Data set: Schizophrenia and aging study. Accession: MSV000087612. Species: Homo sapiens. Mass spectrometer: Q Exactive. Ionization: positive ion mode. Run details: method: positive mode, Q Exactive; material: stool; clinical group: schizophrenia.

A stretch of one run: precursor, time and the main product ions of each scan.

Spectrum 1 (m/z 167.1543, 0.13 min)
          MZ       I(rel)
     81.0699           18
     84.9597         1000
     85.9631           12
     89.0597           19
    102.9703          142
    109.0648           29
    116.9661           13
    120.9808           44
    123.0805           15
    125.9865           44
    128.0193           50
    139.9824           12
    140.0707           10
    140.1308           11
    143.9969           58
    146.0300           27
    167.1543          277

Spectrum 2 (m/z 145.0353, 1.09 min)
          MZ       I(rel)
     62.9295           48
     72.0811           49
     84.9597          730
     86.0965           45
     97.0075           37
     99.0440           39
    100.0243           31
    100.0755           31
    100.1120         1000
    101.1155           93
    102.9702          123
    103.9556           89
    104.0087           33
    118.0348           33
    118.9674           74
    119.9752           37
    120.9811           31
    121.9662          290
    122.0193          683
    123.9644           92
    128.0194          105
    135.0077           34

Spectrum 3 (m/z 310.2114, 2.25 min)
          MZ       I(rel)
     66.9167           55
     86.0964           64
    183.1132          120
    200.2332           61
    211.2291           58
    221.1382           57
    224.1842           58
    250.0545           57
    290.1898           64
    310.2124         1000

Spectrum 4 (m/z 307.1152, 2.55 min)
          MZ       I(rel)
     51.9530           33
     58.9076           33
     83.9845           40
     86.0964           47
     90.9766          121
    126.1281           55
    156.9591           46
    196.1579           40
    207.1546          116
    279.9514           45
    299.2364           43
    307.1152         1000

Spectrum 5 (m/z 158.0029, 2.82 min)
          MZ       I(rel)
     55.9349          289
     70.9582           36
     72.0810           68
     72.9374           96
     78.9972          166
     88.9684           83
     90.9477           89
     90.9766          145
     97.0076          433
     97.0648           30
     98.0964           41
    106.9920          854
    107.9505           70
    113.9638          398
    125.0027         1000
    125.9610           50
    128.9509          402
    131.9745          140
    135.9457          175
    141.9586           31
    146.9615          136
    153.9560           69

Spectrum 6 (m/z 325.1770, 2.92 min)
          MZ       I(rel)
     80.9480           32
     87.0441           33
     91.8888           52
     94.9239           34
     97.0649           33
    123.0416           36
    130.9111           32
    136.0762          104
    141.0701           45
    163.0052           32
    164.0704         1000
    165.0743           61
    181.0838           43
    182.0814          650
    183.0847          107
    198.2388           40
    241.0155           31
    249.1948           35

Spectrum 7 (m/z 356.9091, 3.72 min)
          MZ       I(rel)
     54.0719           37
     90.8676           44
     90.9766         1000
    142.9711           52
    201.8216           49
    220.9344          681
    288.9218          212
    321.2255           52
    335.8111           56

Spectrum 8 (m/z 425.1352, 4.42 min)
          MZ       I(rel)
     56.9614            5
     60.8939            6
     90.9766          115
     91.8893           13
     97.9002            7
    110.1344            6
    119.0489            8
    123.0416           11
    123.1293            7
    155.1193            6
    205.2562            7
    220.9346           91
    288.9055            6
    288.9207           37
    336.6624            7
    425.1346         1000

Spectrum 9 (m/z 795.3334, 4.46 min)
          MZ       I(rel)
     64.0762           35
     66.0465           31
     67.0007           35
     91.8881          144
    143.9136           38
    334.7888           41
    341.1451           45
    353.2714           39
    409.1618         1000
    409.1877           90
    410.1663          225
    437.4546           41
    526.9595           44
    587.3912           48
    607.0884           47
    625.6215           49
    760.1261           44

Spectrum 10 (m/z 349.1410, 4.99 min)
          MZ       I(rel)
     82.9451           92
     90.9766          245
     91.8890          195
    126.9818           69
    151.0971           86
    199.1694          110
    282.1330           71
    292.2621           78
    301.2721           71
    349.1407         1000

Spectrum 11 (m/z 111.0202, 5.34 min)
          MZ       I(rel)
     56.9652           42
     60.0449           24
     68.9824           12
     69.0451           12
     70.0655           31
     72.9375           28
     77.9989          148
     79.0182           32
     79.9969           11
     83.0605           13
     84.0444           10
     87.0041         1000
     88.0042          590
     89.0019          205
     90.9478           30
     91.8869           13
     91.8897           26
     96.0093           78
     97.0095          217
     98.0073          100
    100.0245           30
    105.0035           33

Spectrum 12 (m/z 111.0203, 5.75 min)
          MZ       I(rel)
     55.0547           15
     55.9349           12
     56.9652           25
     58.0656           17
     60.0448           14
     68.9823           14
     69.0449           12
     70.0655           27
     72.9373           46
     77.9989           91
     78.9990           33
     83.0604           16
     87.0041         1000
     88.0042          809
     89.0019          359
     90.9476           18
     91.8881           30
     93.0697           12
     96.0093           74
     97.0095          345
     98.0073          149
    105.0034           32
